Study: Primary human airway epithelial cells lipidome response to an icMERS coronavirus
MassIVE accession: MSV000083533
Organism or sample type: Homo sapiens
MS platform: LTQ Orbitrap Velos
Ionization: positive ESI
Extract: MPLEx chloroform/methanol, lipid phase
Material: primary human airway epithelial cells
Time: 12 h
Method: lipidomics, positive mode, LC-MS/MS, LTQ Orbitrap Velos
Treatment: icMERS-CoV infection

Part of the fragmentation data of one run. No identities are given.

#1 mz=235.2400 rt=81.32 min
217.195 3
217.121 1
207.081 4
193.021 12
179.107 5
175.148 1
165.139 1
156.999 3
132.963 2
132.138 2
123.117 1
123.080 1
118.123 100
116.967 1
109.101 2
108.926 1
105.034 5
95.086 1
91.054 1

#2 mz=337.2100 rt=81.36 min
320.170 16
319.222 100
309.215 5
307.209 5
301.329 10
295.214 22
294.227 9
293.182 10
291.243 6
280.216 11
279.169 21
277.204 32
275.258 3
263.261 5
261.158 5
259.223 5
256.248 4
252.152 3
250.164 5
249.221 6
238.292 6
237.090 7
223.199 5
221.169 4
217.225 4
212.008 6
209.187 9
205.145 5
195.033 5
190.976 3
183.195 5
179.095 6
155.142 4
149.129 3
123.098 6
99.032 3

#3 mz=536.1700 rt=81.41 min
503.108 9
494.881 1
477.876 4
476.871 51
451.864 6
434.861 4
433.852 3
419.852 1
418.861 1
417.858 22
415.037 53
392.850 1
359.029 15
358.845 6
355.069 2
344.977 13
341.018 7
326.965 2
322.915 4
320.919 9
304.904 2
302.909 2
299.062 100
297.083 2
281.052 50
261.905 1
239.095 7
225.044 1
223.064 9
221.085 8
167.056 15
149.045 43
147.066 1

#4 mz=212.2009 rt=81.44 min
194.175 92
189.037 1
184.206 15
180.169 7
177.189 3
171.128 5
168.170 9
167.141 3
154.184 12
153.171 85
152.068 100
142.071 2
141.131 44
138.115 5
124.051 6
123.078 14
122.068 12
114.113 26
113.115 7
111.139 11
108.964 3
107.147 1
100.134 25
72.061 53

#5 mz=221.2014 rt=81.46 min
204.072 5
203.180 100
193.856 3
193.034 9
185.139 3
180.083 5
179.178 14
178.041 12
177.080 3
175.210 13
165.141 13
161.137 18
159.206 1
158.192 1
147.902 1
147.128 1
144.182 3
141.109 3
132.153 2
130.918 1
122.095 1
121.165 12
117.081 3
113.121 5
112.093 4
107.104 1
97.130 1
91.092 2

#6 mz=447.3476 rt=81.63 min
431.246 4
429.445 3
387.242 1
329.756 1
307.160 34
289.764 3
289.120 100
287.970 5
149.029 4
141.033 67
85.074 15
83.082 1

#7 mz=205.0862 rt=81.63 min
187.147 63
173.063 52
149.133 68
121.101 62
106.894 100

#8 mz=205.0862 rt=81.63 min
190.140 5
188.177 35
187.139 88
177.786 27
177.155 43
163.069 16
162.035 8
161.159 34
159.207 10
149.032 100
147.126 23
133.144 6
130.058 9
129.062 15
103.107 12

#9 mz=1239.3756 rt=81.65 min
1239.392 100
1222.437 29
1221.427 25
1207.143 6
1197.159 8
1196.219 9
1191.577 8
1179.291 5
1168.334 2
1163.331 5
1154.500 14
1151.494 5
1123.170 8
1122.285 4
1109.833 5
1097.247 8
1071.255 8
1067.142 3
1066.074 4
1054.048 2
1051.986 5
1035.402 13
1016.611 3
988.400 10
976.559 6
973.080 8
957.578 7
937.842 7
911.160 4
885.002 5
855.904 11
809.939 7
636.661 4
608.608 9
483.461 4
471.395 3

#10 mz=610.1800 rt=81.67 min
593.475 5
592.700 7
591.780 12
577.160 6
552.439 1
550.328 1
549.643 1
525.318 1
489.268 1
415.204 2
371.126 6
355.124 100
353.668 2
281.122 5
267.068 2
221.071 3

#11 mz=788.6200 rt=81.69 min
781.401 2
779.045 1
771.749 12
770.714 16
760.036 1
758.894 1
753.141 1
752.130 1
746.771 2
745.701 2
743.548 1
741.873 1
730.696 3
728.853 5
728.055 2
714.743 1
703.647 3
690.025 1
672.558 2
668.373 1
655.833 1
647.859 2
619.530 2
603.635 27
552.779 3
550.463 1
531.536 1
524.273 2
506.561 3
448.386 2
445.124 1
441.384 2
416.060 1
186.109 2
185.136 3
184.099 100

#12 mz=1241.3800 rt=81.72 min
1225.141 30
1223.992 20
1223.263 100
1205.876 26
1198.482 16
1195.517 44
1183.408 31
1182.340 18
1179.423 12
1178.581 26
1153.478 41
1150.499 13
1113.609 55
1095.321 58
1084.326 34
1067.042 41
1047.964 44
1037.186 37
992.370 31
974.436 20
973.079 21
919.059 31
904.726 22
894.013 47
892.791 19
870.087 13
851.010 37
847.051 15
805.564 21
801.007 32
682.731 38
653.528 49
636.462 21
584.408 29
471.349 17
279.146 32

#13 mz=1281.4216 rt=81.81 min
1264.054 100
1263.195 64
1254.531 40
1251.657 62
1246.060 32
1240.152 75
1228.781 41
1226.160 30
1223.575 37
1222.960 38
1221.059 94
1219.341 44
1205.166 100
1204.377 37
1199.692 31
1194.895 47
1189.914 15
1166.410 54
1165.563 41
1147.337 18
1123.861 31
1098.395 29
1097.764 46
1089.382 15
1070.136 90
1055.859 24
1032.009 24
1028.772 12
982.082 48
960.123 48
947.999 83
932.547 18
913.812 24
885.044 36
694.616 26
555.283 20

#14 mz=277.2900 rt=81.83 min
260.262 5
259.242 15
249.218 3
241.231 3
235.222 5
231.269 2
221.222 5
219.227 3
217.125 5
203.087 5
201.205 2
193.025 1
161.089 1
146.119 100
132.115 38

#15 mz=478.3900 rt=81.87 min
460.937 2
437.866 3
419.853 100
418.857 10
396.790 2
394.849 2
360.839 29
322.915 32
304.904 13
276.861 2
272.299 2
263.900 2
235.281 1
169.083 2
167.994 4
133.102 2
106.893 2

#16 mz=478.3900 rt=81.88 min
469.419 4
461.372 67
460.395 100
459.414 5
447.654 9
443.413 8
442.704 5
436.657 8
435.842 5
433.464 10
421.076 5
420.291 22
418.444 48
417.240 11
416.359 3
414.421 4
404.312 8
400.346 5
394.098 11
393.088 20
386.372 3
380.468 5
378.287 6
377.307 6
375.260 7
374.036 6
371.454 4
363.103 3
361.683 4
349.332 3
347.327 6
339.218 4
319.210 4
261.115 4
213.249 4
119.094 3

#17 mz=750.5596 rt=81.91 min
733.743 24
732.907 25
732.262 25
714.776 4
707.699 100
706.220 5
704.397 4
692.523 9
691.678 13
690.392 13
688.484 6
687.283 6
665.410 15
664.266 7
663.414 11
652.799 15
626.674 40
620.411 6
617.752 5
612.608 5
609.619 10
602.587 5
588.092 7
580.399 5
577.701 5
523.520 5
494.421 4
492.348 4
465.412 5
459.331 6
412.347 11
390.432 19
387.085 5
361.353 6
342.842 5
183.947 4

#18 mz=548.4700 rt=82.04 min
531.523 100
530.713 95
530.094 36
513.406 15
512.459 10
506.469 7
505.429 18
504.403 7
502.878 7
491.108 15
490.198 15
489.231 21
488.073 33
479.406 7
476.267 9
475.463 46
474.421 11
473.393 7
466.232 5
464.220 7
463.214 8
461.269 7
460.326 8
436.535 7
430.468 8
427.106 6
419.345 15
418.175 13
412.481 9
386.990 6
309.160 5
305.177 6
296.147 6
265.254 6
264.273 9
123.099 7

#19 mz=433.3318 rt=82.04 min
211.096 1
210.950 16
208.953 12
205.085 1
154.120 1
149.024 4
123.042 2
109.101 1
100.988 1
98.984 100
95.086 1

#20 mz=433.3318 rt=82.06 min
416.418 28
415.344 61
397.466 8
391.321 5
389.368 5
388.288 3
387.327 4
375.313 13
374.246 8
373.356 16
359.307 3
357.374 3
349.119 3
347.366 3
345.176 6
331.014 5
324.911 3
324.071 9
322.954 68
322.018 13
320.940 100
318.979 22
315.387 3
307.336 14
293.189 14
289.204 54
286.960 3
275.172 57
245.144 4
211.083 11
208.970 6
154.109 6
149.060 15
141.130 32
127.142 23
99.129 11

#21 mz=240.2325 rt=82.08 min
223.254 8
222.137 10
198.110 4
196.213 1
182.136 3
181.179 100
180.145 7
164.125 4
143.035 1
142.089 1
141.111 4
114.076 3
100.118 37
69.071 1

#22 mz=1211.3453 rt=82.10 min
1194.427 84
1193.397 100
1184.963 18
1181.402 22
1179.132 22
1176.399 18
1175.297 45
1154.248 17
1152.042 69
1151.012 16
1150.257 9
1140.676 24
1130.414 11
1123.457 30
1114.057 16
1088.242 16
1075.963 16
1050.451 7
1049.764 16
1048.816 14
1030.900 12
1013.864 11
1009.322 11
996.364 10
967.221 11
922.897 16
912.009 53
877.795 11
861.933 15
840.979 22
827.908 20
810.116 10
704.411 19
624.787 19
583.749 7
571.809 7

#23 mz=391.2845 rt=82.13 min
373.415 4
355.370 1
347.195 2
331.241 1
279.178 100
278.090 4
261.044 19
167.020 17
148.995 86
113.095 28

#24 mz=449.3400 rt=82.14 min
441.408 9
433.199 9
432.224 11
431.312 100
419.322 11
406.294 5
405.337 7
391.356 21
389.303 30
387.174 7
386.068 4
379.367 4
373.293 5
372.089 5
364.268 7
361.337 6
347.206 4
345.266 4
343.129 5
330.101 4
319.378 7
318.205 4
317.228 7
309.270 11
308.242 13
307.217 6
291.210 43
290.140 30
289.143 20
288.262 5
211.137 4
143.159 6
142.083 19
141.112 47
100.079 8
99.084 6

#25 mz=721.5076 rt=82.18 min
709.304 13
705.719 16
705.057 43
704.454 36
703.739 74
702.961 83
691.990 15
685.622 33
679.588 32
678.730 24
676.022 13
664.640 22
663.516 16
662.627 33
661.365 100
647.408 14
637.390 22
636.734 24
635.575 20
632.846 16
623.643 25
621.294 16
619.491 14
606.785 23
603.553 17
597.717 32
595.436 57
585.250 13
580.699 29
579.563 14
561.519 24
551.338 17
535.354 13
451.376 16
401.289 15
184.070 24

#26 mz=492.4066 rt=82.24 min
484.546 10
476.080 14
475.268 44
474.402 83
458.393 6
456.480 14
450.289 9
449.207 7
448.357 9
447.397 100
446.492 11
438.349 4
435.334 6
434.343 24
433.241 17
432.354 42
429.712 4
419.452 5
418.271 7
416.312 6
415.487 9
410.276 5
408.189 5
407.227 12
405.201 8
404.438 9
392.894 14
388.221 6
387.081 4
381.457 8
376.391 4
361.170 11
344.267 4
343.212 7
326.090 4
147.184 4

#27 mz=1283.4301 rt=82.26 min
1266.508 99
1264.846 15
1245.656 29
1228.066 12
1225.391 21
1223.569 100
1222.372 24
1221.310 11
1206.331 43
1198.410 34
1183.462 15
1181.632 14
1166.881 21
1163.901 21
1155.773 12
1142.167 20
1121.214 27
1101.736 62
1081.432 22
1070.328 34
1030.577 33
979.274 11
973.498 27
925.688 9
916.855 22
769.614 15
754.684 30
602.707 23
577.530 11
576.480 15
560.445 38
518.182 34
426.173 46
361.391 21
321.274 15
310.009 16

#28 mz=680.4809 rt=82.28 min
663.466 57
662.496 100
650.359 6
645.563 13
644.590 13
641.754 4
637.274 6
636.124 10
624.504 16
623.527 5
622.640 12
620.679 19
620.017 18
617.273 7
608.583 7
605.521 10
604.701 4
603.639 6
596.397 11
595.417 14
593.664 15
591.607 4
587.920 5
576.213 3
568.492 5
562.483 5
561.611 3
529.038 6
521.355 4
511.307 4
504.708 5
494.266 6
469.373 4
423.213 4
407.259 5
403.238 3

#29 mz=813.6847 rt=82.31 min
796.770 4
795.806 54
786.382 2
783.629 2
777.824 3
772.063 2
769.659 4
762.011 2
755.829 3
754.681 11
753.537 11
741.750 3
739.838 6
728.773 16
726.667 6
725.845 7
723.424 3
718.470 2
710.866 2
703.413 2
687.791 2
683.759 3
669.544 2
659.864 2
628.739 6
608.670 2
606.729 11
569.541 2
513.732 2
511.411 3
390.318 2
343.144 2
225.265 2
209.049 2
208.071 10
183.990 100

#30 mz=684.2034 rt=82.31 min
620.145 2
587.836 2
569.401 3
552.608 91
534.593 4
509.893 2
475.016 3
444.517 2
429.088 3
418.993 9
400.985 11
373.684 2
359.029 100
355.070 26
343.001 3
341.018 39
330.376 2
324.986 6
299.062 21
296.332 12
285.010 41
281.051 11
266.999 4
266.281 3
241.045 2
239.095 23
225.043 42
223.064 6
221.084 30
219.278 2
167.056 19
149.045 49
147.067 2
133.851 2
132.139 15

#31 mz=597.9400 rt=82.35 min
581.565 74
580.582 67
579.658 100
576.185 7
566.618 8
562.530 11
561.738 9
556.143 9
554.471 21
553.480 11
552.387 9
550.952 11
540.504 28
539.487 11
538.567 33
537.639 48
535.476 7
523.320 7
517.885 7
513.339 30
510.317 8
496.140 8
479.829 6
477.419 7
467.413 11
465.386 7
464.511 8
456.360 7
452.462 8
441.328 7
428.164 11
408.502 7
357.266 7
350.403 9
336.362 8
255.276 9

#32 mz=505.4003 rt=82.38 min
497.601 8
496.981 25
489.278 12
488.292 23
487.423 100
469.431 9
463.407 10
461.962 7
460.954 9
448.270 8
447.237 24
446.197 11
445.433 40
434.524 7
431.394 9
428.384 5
427.215 5
421.244 13
420.272 8
417.149 15
416.505 7
415.337 5
406.354 5
405.243 8
399.315 5
389.414 4
388.257 6
385.311 7
379.358 7
357.273 6
283.108 15
281.067 9
223.144 6
211.222 6
207.257 6
125.115 5

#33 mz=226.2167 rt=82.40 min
209.177 8
208.200 29
198.179 2
184.153 5
183.199 5
182.234 2
180.129 2
168.183 3
167.166 100
166.107 71
165.182 2
156.142 1
150.102 15
142.154 1
138.176 2
127.134 2
123.138 5
114.128 1
100.868 1
100.117 18
97.114 1
86.115 30

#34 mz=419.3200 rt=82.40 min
410.408 1
378.850 3
377.843 2
360.839 100
359.841 4
345.152 2
335.832 3
313.672 1
302.926 1
263.903 1
263.033 1
245.142 1
229.852 1
197.078 2
179.185 1
149.023 25
123.042 3
118.083 1
117.070 18

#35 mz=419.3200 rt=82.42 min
402.301 11
401.397 46
383.418 3
377.198 4
375.400 3
374.340 2
373.402 2
363.257 6
361.263 7
360.120 3
359.157 16
345.193 3
334.096 3
333.216 3
331.309 3
326.948 4
321.164 3
303.256 3
297.241 21
293.161 29
289.277 3
287.211 3
275.039 100
263.127 2
261.130 4
257.041 2
247.264 2
238.156 3
220.988 3
219.103 3
215.081 3
193.142 3
149.119 18
141.147 3
127.083 40
117.150 5

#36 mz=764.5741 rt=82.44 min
749.043 20
747.760 90
746.780 100
746.070 25
730.724 13
721.599 55
720.713 25
719.857 31
716.850 15
707.687 12
706.841 26
704.722 83
702.106 13
680.422 15
679.462 26
668.726 21
665.650 14
664.614 18
661.743 22
660.349 11
648.653 17
640.799 34
638.686 12
633.600 11
626.711 14
621.644 13
618.769 25
610.767 11
608.707 22
603.617 13
577.124 11
569.182 11
509.034 23
471.567 14
433.340 11
409.256 12

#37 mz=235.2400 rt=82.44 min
217.195 3
217.159 2
217.103 1
207.080 6
193.123 2
193.021 12
179.107 7
175.113 1
165.138 1
156.999 4
132.963 2
132.138 1
123.080 1
121.101 2
118.123 100
114.953 1
113.060 1
109.101 1
108.927 1
105.034 4
95.086 1
91.054 1

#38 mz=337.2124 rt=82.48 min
321.188 2
320.280 12
319.263 100
309.372 6
305.340 4
304.677 2
301.224 7
296.034 2
295.286 19
294.286 7
293.240 5
279.169 12
277.251 21
264.277 2
255.035 3
249.207 13
239.241 3
238.286 7
237.277 3
233.153 4
224.160 4
222.283 2
220.022 2
205.222 2
202.095 2
192.214 3
188.237 3
183.199 4
182.167 5
181.122 4
179.185 4
168.181 2
166.124 2
155.074 3
123.159 2
95.133 5

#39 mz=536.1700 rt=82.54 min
503.108 10
494.877 2
477.874 3
476.871 47
453.852 1
451.863 6
434.861 3
433.852 3
419.852 3
417.858 23
415.037 52
392.850 2
359.029 17
358.844 5
355.070 2
344.977 13
341.018 7
326.966 2
322.916 5
320.920 9
304.904 1
302.909 4
299.062 100
297.083 2
281.052 49
239.095 6
225.043 2
223.064 9
221.084 8
167.056 14
149.045 39
147.066 2

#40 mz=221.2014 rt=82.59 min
217.067 2
204.033 22
203.158 100
193.235 10
188.997 3
180.145 5
179.164 21
176.063 4
175.218 20
165.094 7
164.194 12
163.158 15
162.047 1
161.082 29
159.043 8
158.113 2
151.087 15
150.172 2
141.119 7
137.147 5
133.129 6
125.117 3
124.115 5
118.133 23
109.061 3
107.097 4
83.094 6
